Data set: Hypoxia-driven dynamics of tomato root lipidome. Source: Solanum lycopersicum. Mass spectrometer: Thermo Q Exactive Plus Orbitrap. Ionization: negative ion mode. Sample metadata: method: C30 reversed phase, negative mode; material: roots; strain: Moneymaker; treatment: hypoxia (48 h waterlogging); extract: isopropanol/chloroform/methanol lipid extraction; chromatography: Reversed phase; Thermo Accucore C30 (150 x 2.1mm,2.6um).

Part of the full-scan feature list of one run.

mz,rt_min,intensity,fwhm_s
256.9063,19.42,8.1e4,13
330.8571,19.42,7.5e4,45
335.8563,19.42,6.8e4,15
854.5920,19.45,3.9e5,11
874.6635,19.45,3.7e5,14
872.6381,19.45,1.4e5,10
164.8945,19.45,9.4e4,166
100.9246,19.47,3.8e5,89
158.9899,19.47,6.4e4,71
144.8655,19.47,5.6e4,21
822.6021,19.47,5.3e4,10
112.9802,19.50,1.8e5,27
583.1366,19.53,1.2e5,23
884.6393,19.55,4.6e5,11
812.5722,19.58,5.0e5,10
112.9807,19.58,1.9e5,11
652.5879,19.58,7.2e4,11
158.8921,19.61,7.7e4,6
113.0230,19.64,2.7e5,16
211.0972,19.64,5.6e4,40
180.8833,19.66,6.5e4,64
216.8533,19.69,3.8e5,6
160.9345,19.69,8.7e4,37
115.9158,19.69,7.9e4,29
144.9162,19.69,5.3e4,11
144.9281,19.69,5.2e4,18
577.4993,19.74,5.1e4,26
146.9224,19.77,2.6e5,68
112.9803,19.77,2.0e5,31
183.8971,19.77,7.4e4,55
112.9916,19.77,5.5e4,32
872.6390,19.82,5.3e5,13
113.0231,19.85,2.7e5,6
856.6521,19.85,1.7e5,11
158.8921,19.85,8.4e4,14
851.6050,19.85,8.0e4,10
112.9459,19.90,2.0e5,19
826.5971,19.90,1.4e5,8
115.8797,19.90,6.6e4,39
158.9108,19.90,6.5e4,35
111.0075,19.93,6.7e4,139
332.8267,19.96,1.2e5,35
113.0235,19.98,2.4e5,10
127.0388,19.98,1.0e5,76
343.8527,19.98,6.9e4,74
858.6668,19.98,6.5e4,11
145.0495,20.01,3.8e5,221
112.9884,20.01,2.1e5,188
218.8775,20.01,1.9e5,240
206.8503,20.01,6.1e4,53
840.6128,20.01,5.4e4,10
784.5868,20.04,4.7e5,8
998.7225,20.04,2.0e5,11
196.8784,20.04,5.7e4,22
333.8561,20.07,9.6e4,42
112.9975,20.07,7.8e4,8
100.9447,20.07,6.9e4,19
723.5793,20.09,7.4e4,8
629.1270,20.09,5.1e4,87
222.8779,20.22,4.8e5,177
146.9222,20.22,3.2e5,31
219.8783,20.22,3.1e5,242
190.8876,20.22,2.0e5,210
182.9879,20.22,1.5e5,541
188.8871,20.22,1.3e5,277
248.9604,20.22,1.1e5,40
113.0244,20.22,9.9e4,6
251.8854,20.22,5.4e4,40
220.8771,20.25,3.3e5,209
112.9449,20.25,2.1e5,10
112.9801,20.25,2.1e5,40
115.8785,20.25,8.2e4,10
192.8897,20.25,8.0e4,137
204.8820,20.25,6.4e4,151
162.8925,20.28,2.4e5,169
860.6390,20.28,2.3e5,13
224.8799,20.28,2.0e5,208
206.8827,20.28,1.0e5,90
236.9300,20.28,6.2e4,98
284.8672,20.28,5.4e4,29
288.8651,20.28,5.1e4,22
856.6524,20.31,9.9e4,11
322.7977,20.31,7.2e4,14
299.9192,20.31,6.5e4,64
159.0413,20.33,5.2e4,26
287.8663,20.33,5.1e4,42
780.5977,20.36,1.6e5,15
712.6103,20.36,1.5e5,15
826.5878,20.36,1.0e5,11
158.8921,20.36,8.9e4,18
290.8658,20.39,7.2e4,45
187.8881,20.41,1.4e5,184
216.8534,20.44,2.2e5,6
115.9594,20.44,9.7e4,55
144.9788,20.44,5.1e4,101
159.9779,20.47,5.1e5,177
117.9178,20.47,4.7e5,50
383.2595,20.47,3.9e5,35
160.9174,20.47,2.4e5,52
101.9227,20.47,1.1e5,66
127.0388,20.47,1.1e5,45
158.9678,20.47,1.1e5,80
115.9151,20.47,9.8e4,23
186.8873,20.47,9.5e4,85
115.8793,20.47,8.9e4,16
115.9228,20.47,8.5e4,32
135.8936,20.47,7.6e4,23
483.1958,20.47,7.5e4,16
158.9088,20.47,7.3e4,29
636.5926,20.47,7.0e4,6
144.9164,20.47,5.8e4,32
826.6327,20.47,5.1e4,8
543.4784,20.49,9.3e4,8
782.5248,20.49,8.0e4,8
699.5902,20.49,6.4e4,10
794.5825,20.49,6.0e4,6
956.6659,20.52,1.5e5,16
116.9678,20.52,6.1e4,40
672.5703,20.52,5.2e4,8
407.1689,20.55,1.1e5,103
868.6080,20.57,3.6e5,13
842.6725,20.57,9.6e4,18
878.6499,20.57,8.1e4,15
768.5980,20.60,1.0e5,8
210.8482,20.60,6.9e4,23
814.5875,20.60,6.6e4,10
783.5998,20.63,1.3e5,8
700.6108,20.63,1.1e5,10
103.0387,20.65,1.9e5,48
737.5942,20.65,1.6e5,11
158.9690,20.65,8.4e4,18
158.8922,20.65,7.2e4,18
438.2094,20.65,6.8e4,53
112.9809,20.68,1.8e5,16
165.0400,20.68,1.8e5,11
239.0596,20.68,1.7e5,11
879.6355,20.68,1.4e5,10
313.0788,20.68,1.4e5,11
112.9975,20.68,7.6e4,19
223.0280,20.68,6.2e4,13
146.9223,20.71,2.5e5,26
112.9806,20.71,1.8e5,37
898.6550,20.74,1.7e5,11
763.6100,20.74,7.6e4,8
870.6232,20.76,3.2e5,11
853.6194,20.76,8.1e4,11
780.5979,20.79,1.7e5,10
712.6107,20.79,1.7e5,11
826.5886,20.79,1.2e5,10
114.9885,20.82,1.6e5,122
196.8539,20.82,5.1e4,11
114.9327,20.84,6.0e5,29
100.9246,20.84,4.2e5,13
259.9007,20.84,2.8e5,6
130.9278,20.84,2.6e5,29
199.8504,20.84,1.8e5,6
201.8585,20.84,1.7e5,5
157.9000,20.84,1.4e5,8
303.8986,20.84,1.3e5,10
115.9151,20.84,1.3e5,19
228.9055,20.84,1.2e5,10
256.9064,20.84,1.1e5,6
115.8798,20.84,1.0e5,6
115.9405,20.84,9.6e4,32
274.8960,20.84,8.1e4,5
158.9111,20.84,7.6e4,10
144.9164,20.84,7.6e4,10
115.9160,20.84,6.9e4,19
144.9284,20.84,6.2e4,16
772.5867,20.90,3.1e5,10
146.9224,20.90,2.7e5,19
113.0231,20.90,2.7e5,27
810.6015,20.92,1.0e5,10
103.0387,20.95,1.8e5,106
763.6098,20.95,6.7e4,10
551.1989,20.98,3.6e5,26
248.9604,20.98,1.5e5,18
840.6129,21.00,5.6e4,13
113.0240,21.03,1.4e5,8
158.8921,21.03,6.9e4,10
111.0074,21.03,5.9e4,23
332.8267,21.06,7.6e4,37
527.4473,21.08,2.2e5,8
598.1914,21.08,1.2e5,47
666.6046,21.08,1.1e5,8
158.9804,21.08,6.4e4,33
872.6838,21.11,3.7e5,11
437.2059,21.11,2.3e5,104
112.9458,21.11,2.0e5,19
867.6360,21.11,1.5e5,11
336.8558,21.14,9.8e4,26
102.9305,21.14,9.3e4,29
940.6699,21.14,8.0e4,8
112.9977,21.14,7.7e4,32
236.9300,21.14,7.5e4,27
115.8793,21.14,7.1e4,31
986.6601,21.14,6.8e4,10
329.9020,21.14,5.7e4,15
200.8840,21.14,5.4e4,45
208.8848,21.14,5.1e4,27
583.1364,21.17,1.0e5,27
798.6022,21.17,1.0e5,10
189.8883,21.17,8.5e4,34
100.9447,21.17,6.4e4,24
115.8781,21.17,6.3e4,26
115.9228,21.17,5.4e4,32
118.9229,21.19,5.8e5,29
216.8792,21.19,2.9e5,34
184.8891,21.19,1.2e5,34
146.9265,21.19,1.0e5,29
259.9008,21.19,8.8e4,26
637.5891,21.19,8.7e4,11
158.8922,21.19,8.5e4,25
334.8550,21.19,7.3e4,24
115.9159,21.19,6.6e4,29
970.6815,21.19,5.9e4,11
902.6944,21.22,5.0e5,13
258.9008,21.22,3.1e5,24
112.9804,21.22,2.1e5,44
764.6024,21.22,1.7e5,11
200.8583,21.22,1.5e5,23
156.8939,21.22,1.5e5,168
127.0388,21.22,1.1e5,41
118.9352,21.25,1.3e5,29
119.9230,21.25,8.6e4,23
115.9606,21.25,6.9e4,11
159.0407,21.25,6.7e4,23
335.8564,21.25,5.5e4,27
144.9163,21.25,5.4e4,23
134.8934,21.27,4.8e5,24
145.0495,21.27,4.7e5,182
696.6154,21.27,2.5e5,11
160.9174,21.27,1.9e5,29
136.8904,21.27,1.5e5,26
158.9677,21.27,9.9e4,30
134.0460,21.27,9.2e4,16
160.9345,21.27,5.5e4,31
824.6185,21.30,8.0e4,10
206.8503,21.30,5.6e4,26
124.9901,21.30,5.4e4,16
146.9223,21.33,2.6e5,16
135.8936,21.33,6.6e4,23
134.9265,21.35,5.4e4,30
113.0229,21.38,2.8e5,23
158.9814,21.38,8.8e4,65
974.7224,21.41,1.2e5,13
353.2125,21.41,1.1e5,424
112.9975,21.41,7.4e4,8
118.9315,21.41,7.3e4,32
984.6455,21.43,1.5e5,10
938.6556,21.43,1.4e5,10
158.9102,21.43,7.2e4,36
157.9000,21.43,6.4e4,27
824.6618,21.46,6.8e4,8
860.6396,21.46,5.5e4,6
557.4941,21.49,3.3e5,9
752.6028,21.49,1.6e5,9
113.0239,21.51,1.5e5,6
112.9977,21.51,7.3e4,13
684.6151,21.54,4.6e5,7
111.0074,21.54,5.3e4,36
947.5323,21.57,1.1e5,12
216.8534,21.60,3.1e5,5
217.8534,21.60,6.5e4,8
896.6385,21.60,5.5e4,10
112.9445,21.66,1.8e5,10
810.5927,21.68,3.6e5,10
213.9102,21.68,1.6e5,27
127.0388,21.68,1.2e5,11
101.9400,21.68,9.5e4,33
158.8922,21.68,9.4e4,24
552.2025,21.68,7.6e4,23
119.9231,21.68,6.8e4,24
204.8821,21.68,6.7e4,26
332.8267,21.71,8.8e4,18
145.9257,21.71,8.4e4,26
128.9273,21.71,8.0e4,33
189.8883,21.71,7.3e4,31
333.8562,21.71,6.9e4,16
176.9125,21.71,6.6e4,37
203.8831,21.71,6.4e4,30
118.9229,21.74,5.7e5,26
112.9458,21.74,2.1e5,15
900.6707,21.74,1.4e5,11
164.8945,21.74,9.5e4,32
112.9786,21.74,8.3e4,23
583.1368,21.74,8.3e4,20
199.8505,21.74,8.2e4,19
180.8833,21.74,7.7e4,27
902.6953,21.76,1.9e5,13
248.9604,21.76,1.2e5,18
115.9149,21.76,7.0e4,19
146.9224,21.79,2.5e5,13
342.8552,21.79,1.7e5,31
210.9160,21.79,9.4e4,19
259.9009,21.79,7.7e4,14
186.8873,21.79,6.9e4,31
330.8572,21.79,6.2e4,19
113.9249,21.82,5.6e5,24
258.9009,21.82,3.6e5,23
884.6392,21.82,2.5e5,10
200.8583,21.82,1.9e5,22
160.9174,21.82,1.6e5,27
336.8560,21.82,1.0e5,23
115.9154,21.82,8.4e4,21
303.8986,21.82,8.4e4,18
334.8550,21.82,8.1e4,18
201.8585,21.82,6.7e4,13
340.8598,21.82,6.3e4,31
115.9606,21.82,6.1e4,24
886.6992,21.82,6.1e4,8
335.8564,21.82,5.2e4,16
112.9884,21.84,2.3e5,180
341.8575,21.84,1.5e5,31
127.0388,21.84,1.0e5,13
212.8491,21.84,7.9e4,31
158.9682,21.84,7.6e4,39
159.0405,21.84,5.8e4,24
912.6706,21.87,3.2e5,11
130.0498,21.87,6.0e4,203
210.8483,21.90,5.4e4,27
112.9908,21.92,5.9e4,119
794.6134,21.95,6.0e5,11
840.6032,21.95,3.9e5,11
134.8935,21.95,3.5e5,11
113.0233,21.95,2.7e5,24
112.9444,21.95,1.5e5,6
680.6182,21.95,1.2e5,10
716.5969,21.95,8.3e4,10
112.9977,21.95,8.2e4,21
239.0595,21.98,1.7e5,10
165.0400,21.98,1.4e5,11
313.0789,21.98,9.6e4,13
223.0281,21.98,5.8e4,15
854.6286,22.06,8.4e4,11
113.9249,22.09,4.4e5,8
216.8534,22.09,3.1e5,6
881.6519,22.14,5.3e5,11
884.6853,22.14,2.2e5,10
113.9876,22.18,5.2e5,8
843.6362,22.20,1.0e5,11
127.0388,22.20,1.0e5,14
112.9977,22.20,7.9e4,15
113.9249,22.22,3.0e5,5
886.6951,22.22,5.5e4,12
146.9226,22.24,3.0e5,30
855.6360,22.24,2.9e5,11
817.6206,22.24,6.2e4,8
111.0074,22.24,5.7e4,36
680.6207,22.26,6.2e4,8
751.6104,22.26,5.3e4,6
113.9876,22.29,6.0e5,6
812.6179,22.29,5.3e5,9
698.6310,22.29,1.3e5,8
127.0387,22.29,9.4e4,6
766.6182,22.29,5.5e4,9
113.9249,22.32,4.2e5,32
158.9676,22.32,7.5e4,22
219.8783,22.34,2.7e5,19
112.9804,22.34,2.6e5,27
407.1689,22.34,1.1e5,21
158.8921,22.34,8.1e4,13
118.9229,22.37,3.9e5,19
216.8792,22.37,2.5e5,19
258.9009,22.37,1.8e5,20
976.7380,22.37,1.2e5,10
184.8891,22.37,1.0e5,20
158.9688,22.37,7.7e4,20
336.8559,22.37,7.1e4,19
101.0230,22.37,6.2e4,47
158.9103,22.37,6.1e4,20
332.8269,22.37,6.0e4,19
303.8985,22.37,5.4e4,18
117.0180,22.40,1.9e5,420
212.8492,22.40,6.0e4,18
206.8503,22.40,5.6e4,11
210.8483,22.40,5.4e4,15
334.8552,22.40,5.2e4,17
597.1890,22.42,3.2e5,24
138.0185,22.42,2.9e5,465
220.8771,22.42,2.6e5,22
112.9802,22.42,2.3e5,19
114.9885,22.42,1.8e5,117
221.8784,22.42,1.7e5,19
144.0655,22.42,1.6e5,490
116.0340,22.42,1.2e5,335
710.6311,22.42,1.2e5,8
778.6182,22.42,9.8e4,8
583.1366,22.42,8.0e4,14
199.8505,22.42,5.7e4,16
551.1989,22.45,2.8e5,22
437.2060,22.45,2.3e5,16
113.0238,22.45,2.1e5,11
112.9461,22.45,1.8e5,23
643.1789,22.45,1.6e5,30
571.5096,22.45,1.6e5,10
127.0388,22.45,9.9e4,10
180.9725,22.45,8.5e4,24
290.8659,22.45,6.4e4,23
158.9811,22.48,6.5e4,27
